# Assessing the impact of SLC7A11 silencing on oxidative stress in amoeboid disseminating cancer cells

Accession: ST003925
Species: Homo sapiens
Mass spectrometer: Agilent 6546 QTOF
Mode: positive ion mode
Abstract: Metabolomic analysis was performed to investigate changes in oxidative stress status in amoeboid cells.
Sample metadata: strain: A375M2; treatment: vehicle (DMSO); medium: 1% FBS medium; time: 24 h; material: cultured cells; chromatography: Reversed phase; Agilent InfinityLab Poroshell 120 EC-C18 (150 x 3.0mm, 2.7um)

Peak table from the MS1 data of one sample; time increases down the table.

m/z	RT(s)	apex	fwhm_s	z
560.958	560	6.7e3	15	-
124.042	560	6.7e3	16	-
344.041	560	6.3e3	13	-
758.899	560	6.2e3	15	-
738.027	560	5.9e3	12	-
102.090	561	1.9e4	6	-
143.995	561	1.4e4	17	-
124.060	561	1.1e4	16	-
637.183	561	9.0e3	10	1
866.563	561	7.9e3	6	1
348.113	561	6.8e3	8	-
671.109	561	6.6e3	14	-
275.143	562	1.0e4	5	-
326.132	562	6.5e3	4	-
114.090	563	1.8e4	8	-
406.169	563	9.4e3	5	-
457.262	563	6.2e3	13	-
399.123	563	5.6e3	6	-
116.940	564	1.8e4	8	-
278.183	564	1.6e4	5	-
377.142	564	8.1e3	5	-
441.328	564	6.6e3	4	-
374.902	564	5.6e3	8	-
102.924	565	2.0e4	7	-
615.202	565	1.9e4	8	1
198.939	565	1.3e4	9	-
187.095	565	1.2e4	5	-
298.868	565	9.9e3	6	-
180.928	565	8.8e3	8	-
117.930	565	8.2e3	5	-
374.213	565	6.6e3	6	-
464.246	565	6.0e3	5	-
1026.603	566	2.0e4	6	1
491.792	566	1.7e4	6	2
407.185	566	1.2e4	7	-
171.124	566	1.2e4	4	-
202.106	566	1.1e4	7	-
339.200	566	9.8e3	4	-
530.340	566	7.6e3	5	-
543.015	566	6.3e3	5	-
